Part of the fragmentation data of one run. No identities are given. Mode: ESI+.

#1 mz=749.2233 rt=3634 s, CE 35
271.1388 100
313.1436 2
345.2738 1
433.1101 8
475.3339 5
483.2478 1
501.2507 4
519.1591 57
573.3245 1
607.4453 2
663.1238 8
705.3334 1
730.2718 3
731.2872 12

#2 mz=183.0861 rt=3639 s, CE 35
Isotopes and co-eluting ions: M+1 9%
68.9107 4
86.9731 1
99.0289 3
110.9721 3
123.0780 1
129.0278 12
141.8991 8
146.9733 64
164.9668 100

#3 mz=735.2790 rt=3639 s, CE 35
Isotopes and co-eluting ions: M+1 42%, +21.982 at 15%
271.0512 2
301.2411 2
447.2269 1
519.3867 1
567.2592 2
579.2492 8
599.4162 2
611.2937 12
612.4114 1
617.2894 5
649.3658 2
658.7816 1
659.3853 4
685.1942 3
691.3576 2
703.2664 100
716.7521 1
717.5544 3

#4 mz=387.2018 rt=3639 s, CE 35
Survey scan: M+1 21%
201.0177 7
207.0494 10
231.1273 10
248.9941 9
261.1464 7
267.1549 8
273.1102 8
279.1496 10
283.0166 10
308.9924 9
323.3194 7
327.3359 13
331.0204 9
337.4053 7
341.3820 13
345.0636 12
351.3044 19
355.2849 29
366.0511 10
369.1488 100
370.3281 13
371.3116 10

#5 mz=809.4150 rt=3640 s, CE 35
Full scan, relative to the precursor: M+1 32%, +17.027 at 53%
315.2787 37
406.2739 23
483.3364 52
485.1242 25
549.3110 24
575.3668 33
584.2610 25
595.6036 32
622.1479 27
629.4868 18
635.3660 19
651.1811 19
673.8079 27
675.2402 20
721.4979 33
736.4243 20
763.5367 21
765.7383 63
775.5461 22
777.4863 100
791.2706 78
792.9678 18

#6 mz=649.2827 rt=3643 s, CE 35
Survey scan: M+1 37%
301.1870 2
326.9869 1
433.2704 1
450.7982 1
451.4149 1
463.3518 2
480.2102 1
483.1964 1
492.8066 2
493.4199 3
495.2310 2
525.2209 10
526.3033 1
599.4001 4
605.4169 4
616.4990 24
617.3101 100
630.6775 2
631.4702 4

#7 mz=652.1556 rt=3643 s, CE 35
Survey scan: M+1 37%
271.1118 100
272.1143 10
313.2622 1
403.1533 2
433.1263 4
434.1370 1
475.2323 4
476.4266 1
501.2511 2
519.1619 63
520.2891 12
565.1703 6
607.3301 2
619.2681 10
633.1429 3
634.2075 1

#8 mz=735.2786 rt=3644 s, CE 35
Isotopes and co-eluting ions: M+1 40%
271.0307 3
301.2638 2
387.2952 2
413.1178 1
519.4034 2
538.4570 1
566.2377 1
567.3563 2
579.3489 9
599.2413 1
611.2728 18
617.3887 3
649.4056 1
659.4461 7
685.3764 4
691.3024 3
702.4037 8
703.3071 100
717.2855 3

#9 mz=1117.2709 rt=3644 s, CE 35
449.1377 16
461.3140 33
592.4384 44
613.4679 59
617.3462 100
626.4852 43
661.7755 20
795.2997 18
920.4906 58
925.6960 49
936.4430 32
954.7097 35
971.9723 57
972.8771 38
1029.7269 23
1040.1975 24
1040.8241 39
1047.6450 90
1057.4305 25
1059.7338 26
1095.3425 37
1098.7986 97

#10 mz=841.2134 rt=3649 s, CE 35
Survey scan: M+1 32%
271.1716 54
313.0424 5
349.1161 3
367.1656 2
379.3590 1
433.1572 5
475.1362 3
483.3730 1
501.1466 2
519.1819 100
553.1451 1
561.1218 2
575.2881 3
593.3251 22
661.3839 2
666.3124 2
736.6269 1
755.2512 3
823.2931 5

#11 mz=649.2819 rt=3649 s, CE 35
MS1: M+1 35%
301.2755 1
369.1035 1
401.2109 1
451.2122 4
463.3553 2
467.2383 1
479.7428 1
481.2360 1
492.3860 1
493.2665 4
495.3911 2
524.2735 1
525.2923 9
526.3588 1
598.7944 3
599.5020 5
605.3354 3
616.4657 23
617.3315 100
630.4407 2
631.3913 9

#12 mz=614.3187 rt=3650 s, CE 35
351.3370 13
365.3057 6
381.9018 7
413.3066 5
431.8065 9
449.3148 14
450.0992 7
451.5164 9
548.7857 4
552.2951 10
553.1709 8
555.5186 6
568.4985 5
569.5563 21
570.5649 7
577.6765 7
581.4803 5
584.0737 6
591.5704 5
595.4123 100
596.3538 55
597.6701 13

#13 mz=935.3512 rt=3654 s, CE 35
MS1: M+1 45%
271.1178 41
313.1262 1
349.2767 1
379.3924 1
403.1274 1
433.0693 6
475.2397 2
501.1374 1
519.1403 100
629.4713 2
651.2392 3
669.4064 9
687.3913 7
899.4540 2
916.8998 5
917.5203 14

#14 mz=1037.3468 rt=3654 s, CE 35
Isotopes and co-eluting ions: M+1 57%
337.1811 1
379.2489 1
433.1500 2
519.2269 33
561.2401 2
579.1559 3
597.1304 6
615.1278 1
633.3412 8
651.5090 1
657.2519 1
827.3124 2
845.2063 10
863.2194 14
881.2927 100
898.5271 2
899.1940 4
1000.6855 2
1005.6531 1
1018.4724 4
1019.6390 2
1028.3093 1

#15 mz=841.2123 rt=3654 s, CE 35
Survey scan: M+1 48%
271.1905 52
313.3118 3
349.1478 2
367.2573 3
433.1441 8
457.2736 1
475.3509 3
519.1572 100
553.4067 2
575.2900 5
593.3607 11
707.4615 1
755.2271 3
797.5626 1
808.3120 1
822.3654 4
823.4130 5

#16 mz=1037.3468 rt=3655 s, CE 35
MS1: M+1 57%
313.2590 2
379.2410 1
433.2535 1
519.1506 31
520.2051 1
561.1547 3
579.2227 2
597.2527 6
615.2760 5
633.3438 4
809.2692 1
827.1099 2
845.2241 10
863.1700 19
864.1787 1
881.2208 100
882.2290 5
899.2777 2
1019.4377 1

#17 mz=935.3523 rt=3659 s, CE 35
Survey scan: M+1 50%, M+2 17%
271.0939 43
313.0638 2
433.0662 8
475.1883 2
501.1866 3
519.1758 100
561.1820 2
611.4183 1
629.3754 1
651.4875 3
669.3107 6
687.4651 6
899.4410 2
917.3939 17

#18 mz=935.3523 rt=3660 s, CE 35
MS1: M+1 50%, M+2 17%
271.0405 48
272.0660 2
313.1768 2
433.0687 8
475.2506 2
501.1561 2
519.1518 100
520.1735 8
611.2549 1
629.3245 1
651.2396 1
669.3085 6
687.3478 6
849.1254 1
899.4160 2
917.3521 22
918.3680 4

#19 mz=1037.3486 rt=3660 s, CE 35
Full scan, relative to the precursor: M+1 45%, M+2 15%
457.1340 1
474.9987 1
519.1525 31
561.0963 2
596.7797 2
597.4588 4
615.3408 3
633.1699 6
651.4699 1
795.3751 2
809.2245 2
827.1171 2
845.2549 9
863.2827 17
881.2649 100
899.2330 4
1018.4929 2
1019.2361 2

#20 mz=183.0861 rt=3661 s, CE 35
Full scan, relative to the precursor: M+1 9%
68.9820 4
86.9303 1
99.0094 3
111.0278 3
128.9728 11
141.8229 7
146.9696 60
164.9575 100

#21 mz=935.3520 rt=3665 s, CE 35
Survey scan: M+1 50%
271.0480 46
313.1677 2
349.1577 1
433.0851 6
475.2463 2
501.2834 2
519.1562 100
561.2230 1
629.2700 2
651.4155 2
669.4147 9
687.4408 8
849.3441 1
899.1971 2
917.2873 19

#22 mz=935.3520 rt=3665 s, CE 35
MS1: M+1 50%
271.0539 40
313.1279 2
433.1232 7
475.2103 2
501.2570 1
519.1646 100
520.2309 3
561.1262 1
629.4391 1
651.4310 1
669.3027 5
687.3480 5
899.4018 1
917.3172 18
918.3622 1

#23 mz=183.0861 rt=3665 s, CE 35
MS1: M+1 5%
69.0369 3
87.0193 1
99.0515 3
111.0117 3
129.0073 11
141.9807 7
147.0007 62
155.1220 1
164.9646 100

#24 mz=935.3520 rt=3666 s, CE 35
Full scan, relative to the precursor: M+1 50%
271.0569 57
272.1096 23
313.2065 2
364.3297 1
433.2534 7
434.2061 5
475.2051 2
476.2969 3
502.1868 2
519.1744 94
520.1569 100
521.2639 7
669.3123 2
670.3574 11
687.4710 4
688.3469 6
689.3198 1
832.2387 1
850.3214 2
900.5443 3
918.3223 34
919.3784 6

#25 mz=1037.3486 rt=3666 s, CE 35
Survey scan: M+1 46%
367.2633 3
475.5239 6
519.2965 32
561.3520 5
579.2249 4
597.3488 10
615.2251 6
633.2969 7
719.0957 3
777.1284 4
795.3807 8
845.2506 35
853.2577 5
863.2661 25
873.1006 10
881.2477 100
899.3309 13
906.7833 5
993.1218 4
1015.7581 3
1018.4648 9
1019.4886 8

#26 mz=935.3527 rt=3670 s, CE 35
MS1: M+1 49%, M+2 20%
271.0907 41
272.1505 1
313.1250 2
433.1432 7
475.2441 3
501.2504 2
519.1422 100
520.1998 5
561.1268 1
611.3615 1
629.4342 1
651.4278 2
669.4737 5
687.4013 5
849.3479 1
899.6060 2
917.3385 16
918.3167 3

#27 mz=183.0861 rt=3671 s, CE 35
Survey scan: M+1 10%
69.0198 4
86.9588 1
99.0365 3
111.0141 4
128.9813 11
146.9962 59
164.9910 100

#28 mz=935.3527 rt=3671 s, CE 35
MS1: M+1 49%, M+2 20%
271.0972 57
272.1626 25
313.2879 3
399.3153 2
433.1642 7
434.1949 8
501.1669 2
519.1406 96
520.1939 100
521.3234 12
560.9689 2
669.5894 2
670.4890 7
687.4656 4
688.4294 8
689.4288 2
850.4754 2
874.3787 1
893.3958 2
905.8351 2
918.3460 33
919.4260 5

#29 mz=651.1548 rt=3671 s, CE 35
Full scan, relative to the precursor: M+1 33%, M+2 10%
271.0828 100
272.0645 14
309.1486 1
313.1774 1
403.1355 2
433.1267 5
434.1837 1
475.1351 3
501.2742 2
519.1782 63
520.1666 12
565.1148 5
566.1369 1
607.0775 2
619.3501 7
633.3497 4
634.3850 1

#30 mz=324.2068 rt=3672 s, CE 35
212.0656 3
268.1339 100

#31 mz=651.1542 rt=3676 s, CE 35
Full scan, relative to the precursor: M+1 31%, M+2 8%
271.0885 100
272.1287 15
313.1440 1
403.1650 3
433.1527 5
434.1415 1
475.1165 3
476.2032 1
519.1693 62
520.1694 14
565.0915 6
566.2286 2
607.3074 1
619.2938 6
633.3079 4
634.3067 2

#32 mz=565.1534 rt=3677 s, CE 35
271.0602 100
403.1982 3
433.1548 46
521.4431 4
546.3969 2
547.3894 4
548.8098 1

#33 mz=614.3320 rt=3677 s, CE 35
406.2126 18
431.3210 20
448.3458 17
449.2682 37
450.0576 35
453.4593 18
459.9542 26
472.2258 20
484.7850 23
552.3648 18
567.5491 49
568.2644 22
569.2391 49
570.5978 45
572.4423 26
576.2151 23
577.4398 19
587.2688 19
592.3775 25
595.4479 100
596.4357 78
597.4479 46

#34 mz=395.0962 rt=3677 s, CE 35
118.9663 4
127.0109 4
146.9767 100
165.0560 6
181.1391 1
212.9782 2
231.0806 4
253.3170 2
261.1681 1
291.1556 15
306.8886 1
335.1761 3
349.2147 1
351.2593 1
359.2357 2
377.2406 29

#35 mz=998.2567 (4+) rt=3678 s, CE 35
866.7570 12
867.5457 20
914.2302 14
914.8687 41
915.6409 28
917.5649 27
1078.8469 34
1079.7944 100
1080.8604 18
1129.4318 78
1130.4031 43
1185.9570 13
1187.0378 26
1214.4641 16
1215.4491 70
1216.2510 26
1216.8524 15
1249.6782 17
1250.6824 14
1371.1788 17
1371.8505 30
1372.7090 22

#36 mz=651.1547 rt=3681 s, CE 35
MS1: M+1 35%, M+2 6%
271.0941 100
313.1614 2
403.2502 2
433.1846 4
475.2381 3
501.1648 2
519.1148 59
526.2852 1
565.2610 5
606.4493 1
607.3721 1
618.2722 17
619.2617 5
632.4263 3
633.3364 2

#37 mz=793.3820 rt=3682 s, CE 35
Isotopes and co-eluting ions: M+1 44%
233.1706 24
251.2558 14
299.3747 15
305.2668 14
307.2263 49
323.1625 29
337.2180 15
341.2970 53
359.2427 21
387.2991 16
391.4056 43
397.4182 14
403.3302 23
415.4442 62
433.2631 87
451.4260 100
469.4255 58
613.2820 27
629.1204 18
631.1891 49
774.5417 32
775.6406 40

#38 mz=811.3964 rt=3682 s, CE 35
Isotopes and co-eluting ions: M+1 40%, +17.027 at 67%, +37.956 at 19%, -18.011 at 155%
271.2388 60
300.1053 29
426.8790 43
459.2686 55
563.3646 25
589.4877 29
643.4774 29
645.6063 45
648.8305 36
649.5897 70
656.7347 52
675.0278 25
677.5397 63
680.9687 35
689.7718 27
713.4584 87
723.6382 30
736.1514 28
753.7383 36
767.1432 100
775.1752 92
793.3753 93

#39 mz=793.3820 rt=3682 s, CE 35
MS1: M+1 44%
246.0355 30
307.2911 32
309.3460 26
342.1780 24
349.2587 61
377.4222 40
390.3437 22
391.4245 29
392.4777 27
415.4480 87
416.4056 37
433.4362 38
434.5007 86
451.3114 100
452.5509 39
469.3840 80
613.3933 36
614.4416 21
630.8252 29
709.8056 21
720.5552 19
776.4212 71

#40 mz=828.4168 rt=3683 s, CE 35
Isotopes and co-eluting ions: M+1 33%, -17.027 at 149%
501.9602 23
506.2396 16
516.1557 32
520.3425 25
523.4734 19
550.2775 23
572.3959 16
615.3658 100
616.5152 25
617.7718 36
631.6082 30
632.3848 21
665.5024 49
690.5121 32
696.2241 24
699.3204 17
735.6426 25
746.6677 30
793.3214 41
805.7072 34
810.4081 49
811.1069 39

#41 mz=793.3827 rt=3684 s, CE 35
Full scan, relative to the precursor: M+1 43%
233.0824 11
257.1402 8
266.9544 9
305.3681 10
307.3212 34
323.2790 21
335.3129 13
341.3300 27
349.2108 22
359.2980 10
365.3069 10
377.3310 8
391.3939 20
397.3929 13
415.3589 56
433.3268 43
451.3039 100
469.3868 60
613.3831 11
631.3204 17
749.1815 11
775.2043 34

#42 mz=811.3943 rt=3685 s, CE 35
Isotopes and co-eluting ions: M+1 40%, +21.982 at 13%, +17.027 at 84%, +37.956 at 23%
301.2121 15
549.2415 7
567.4147 9
591.3003 11
617.2700 12
633.8502 16
645.9299 7
647.2115 9
648.8023 14
649.6098 7
653.4931 7
679.0515 12
681.3473 8
689.4620 8
697.8749 8
730.5125 10
737.1111 8
767.4802 14
775.5328 7
779.2467 21
783.6812 8
793.2880 100

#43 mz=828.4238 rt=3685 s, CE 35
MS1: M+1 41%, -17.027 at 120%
347.3169 21
397.3882 16
469.9101 16
514.2032 27
599.5003 24
615.4924 60
616.5123 35
647.3743 15
665.2692 27
666.4874 21
683.6001 83
732.5417 27
738.7184 19
746.5153 52
747.5059 15
753.3459 42
770.2830 50
783.9627 26
792.2628 55
793.4376 15
809.5561 100
810.6769 18

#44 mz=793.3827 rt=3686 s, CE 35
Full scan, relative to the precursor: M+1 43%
233.1883 53
274.2111 34
308.1717 87
311.3882 32
323.2413 31
341.4189 32
342.2823 40
359.2445 32
369.3001 42
377.1183 38
415.3580 91
433.5135 74
434.1935 100
451.5119 78
452.2903 96
469.1688 100
470.1841 66
603.9591 40
646.0388 38
723.7089 39
775.5128 90
776.4350 96

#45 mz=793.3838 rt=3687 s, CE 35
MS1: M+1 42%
251.2390 11
281.2495 10
295.1368 11
305.2305 11
307.3033 36
323.2285 34
335.2269 19
341.2114 28
349.3061 37
359.3907 18
391.3655 24
415.3711 48
433.3099 85
451.3538 100
469.2475 34
613.2964 37
617.0096 8
631.2910 13
731.9487 9
774.6008 11
775.3782 24
777.3461 10

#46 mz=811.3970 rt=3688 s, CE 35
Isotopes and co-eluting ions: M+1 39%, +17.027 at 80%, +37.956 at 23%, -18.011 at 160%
277.2760 22
301.2065 25
379.2744 16
407.0849 27
481.3624 23
565.4612 20
615.5936 18
649.4352 65
650.7800 16
681.3688 33
682.3768 20
691.5170 42
705.3489 16
743.1010 15
745.5115 26
747.8734 44
767.4586 100
775.8828 21
783.8232 15
785.8795 29
792.6308 25
793.5314 99

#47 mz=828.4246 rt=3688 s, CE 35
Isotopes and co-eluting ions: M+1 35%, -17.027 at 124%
287.1731 19
288.2213 11
391.3505 12
454.5307 18
535.0060 17
615.4788 100
616.5636 18
646.3393 12
652.0954 14
665.9982 15
666.7574 14
683.1379 12
685.3525 31
694.0264 12
713.9996 33
762.4741 30
782.1015 13
784.4150 11
793.3420 23
809.4938 38
810.3829 30
811.7114 37

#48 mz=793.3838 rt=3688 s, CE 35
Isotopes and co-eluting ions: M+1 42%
232.9290 32
277.0296 27
307.3256 26
311.2982 39
341.2206 32
359.4051 27
392.4308 29
415.5071 38
416.2507 32
434.3083 39
451.4160 65
452.3491 100
463.0942 43
469.4316 84
470.2831 77
613.7336 29
660.4985 42
676.6099 27
762.3888 32
771.3060 33
775.7056 82
776.6146 48

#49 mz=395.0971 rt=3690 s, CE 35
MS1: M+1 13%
119.0522 4
127.0062 3
146.9632 100
165.0088 5
167.0753 4
213.1580 1
229.0265 2
231.1254 5
253.2142 5
273.0205 1
283.2410 1
291.0997 14
307.0489 1
335.2284 4
349.3638 1
351.2440 1
359.2649 1
367.2076 1
377.2897 29
385.9043 2

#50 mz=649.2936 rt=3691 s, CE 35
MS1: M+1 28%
419.2974 1
451.3163 4
463.2069 3
483.3367 3
493.0732 3
494.4066 4
495.3232 18
524.3140 2
525.3359 9
526.4162 3
527.3068 2
598.8419 3
599.5501 2
605.3536 1
615.3281 2
616.3347 25
617.3902 100
630.4567 2
631.3256 7
633.3152 1

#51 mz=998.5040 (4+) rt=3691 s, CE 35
810.1364 27
867.1456 45
899.3827 13
908.4742 12
914.7128 69
917.1036 75
918.1029 13
947.5398 11
1034.3772 15
1078.4048 47
1079.1023 97
1079.8081 45
1128.9517 64
1129.6863 100
1185.8831 49
1186.8108 24
1215.0154 79
1215.8071 59
1248.7554 15
1249.5988 32
1370.7372 20
1371.6310 26

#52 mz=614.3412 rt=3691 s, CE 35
203.1407 8
344.9698 9
365.0052 6
386.0505 6
406.4722 6
442.2248 7
448.3855 15
449.8110 19
454.2659 8
518.3514 6
533.4345 7
543.3018 10
550.1332 6
554.5308 7
569.4650 43
570.3688 12
572.8127 15
581.5956 12
586.8345 10
591.5099 8
595.4286 100
596.3500 75

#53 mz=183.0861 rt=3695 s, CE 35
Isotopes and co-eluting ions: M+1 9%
69.0358 4
98.9129 3
111.0181 3
123.1017 1
129.0295 10
141.9962 6
146.9514 63
165.0131 100

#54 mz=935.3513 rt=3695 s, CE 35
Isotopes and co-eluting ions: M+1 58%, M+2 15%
271.0844 57
313.1485 2
399.3930 3
433.2198 7
434.2601 3
475.0692 6
519.1497 100
561.2432 2
633.2554 2
651.3824 3
669.4429 5
687.4562 10
724.6052 2
758.5018 2
763.4174 2
791.9001 2
891.5402 2
899.3727 3
903.0262 2
908.2995 3
916.7302 6
917.4641 20

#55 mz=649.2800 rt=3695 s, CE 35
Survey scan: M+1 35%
271.1358 1
301.2445 1
451.1154 3
463.2667 4
480.2009 2
481.3661 1
483.3004 4
491.9775 1
493.2693 4
494.4713 4
495.3803 26
523.7841 1
525.2293 9
526.3622 3
573.2480 2
598.9391 2
599.5997 2
605.3131 1
616.4070 35
617.2994 100
630.6489 5
631.5047 4

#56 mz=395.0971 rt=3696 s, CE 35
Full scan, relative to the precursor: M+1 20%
118.9474 5
127.0082 3
146.9553 100
165.0473 3
167.1247 6
229.0299 1
230.9958 4
253.2573 2
291.1345 16
334.9318 2
349.1763 2
359.0110 2
376.2444 4
377.3080 34
385.6901 1

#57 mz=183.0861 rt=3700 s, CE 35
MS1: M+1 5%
69.0179 5
86.9952 1
98.9999 3
111.0047 4
129.0099 10
141.8622 7
146.9664 66
164.9583 100

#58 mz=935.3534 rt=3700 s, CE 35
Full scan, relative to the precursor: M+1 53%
271.0843 47
283.1909 1
309.1833 2
349.2987 3
433.0592 11
475.2519 4
501.2244 2
519.2625 100
561.2422 1
651.1478 2
669.3147 6
687.3066 7
704.6952 1
773.4863 2
803.5317 1
837.8408 2
881.3665 1
886.8259 2
915.0443 2
916.4970 2
917.3945 18
919.8831 1

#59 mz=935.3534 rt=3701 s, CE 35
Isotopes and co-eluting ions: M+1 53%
271.0706 50
272.1025 2
313.2936 3
433.2425 4
475.2210 2
501.2867 2
519.1787 100
520.2529 11
651.4166 2
669.4021 5
687.3724 8
892.0378 2
899.5036 2
917.3774 15
918.4362 2

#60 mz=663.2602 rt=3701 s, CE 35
287.2805 2
315.1163 3
325.1509 6
343.3088 2
357.2990 20
377.2423 2
387.1968 2
401.3008 3
465.2473 2
497.1903 2
509.0884 4
523.0617 3
539.2314 4
587.3231 6
603.4007 3
613.3256 10
619.2791 3
629.2658 2
630.8018 45
631.4343 100
644.5837 5
645.4432 32

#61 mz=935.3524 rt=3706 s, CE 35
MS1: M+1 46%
271.0388 41
313.1281 4
345.0710 2
349.2271 2
432.9602 3
501.1066 2
519.1777 100
651.4515 2
669.4556 6
687.3729 16
693.1824 1
711.5195 2
772.2146 2
795.7558 1
813.1323 3
845.1734 2
863.6528 1
891.6118 3
899.0221 4
907.7801 2
916.8718 11
917.5151 10

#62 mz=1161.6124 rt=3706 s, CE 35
533.0793 28
668.9612 22
714.5547 23
780.2640 29
809.6011 22
824.2080 26
829.6053 26
836.5543 74
837.3542 67
857.8285 30
858.5458 24
872.5399 32
887.3152 61
897.7996 23
913.2756 31
936.7924 99
937.5374 90
972.5884 100
973.6833 85
1129.1730 21
1134.3734 42
1143.9595 21

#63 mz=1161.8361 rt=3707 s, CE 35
706.2280 21
713.9107 15
736.5610 17
779.8197 26
828.4752 20
837.0979 29
878.0844 37
879.4645 14
886.3826 27
887.1870 51
888.1362 29
916.0782 29
923.4474 16
928.9656 28
936.6921 70
937.5000 38
964.8706 13
972.8740 100
973.6584 36
1129.5743 14
1142.8738 16
1143.7517 17

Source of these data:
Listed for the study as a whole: Petroselinum crispum, blank sample
Acquired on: LTQ-FT (Thermo Fisher Scientific)
Sample: cultivar: Paramount; treatment: cultivation shelf grown, 15N labeled; tissue: shoot; organism: Petroselinum crispum
Title: LC-MS analysis of parsley
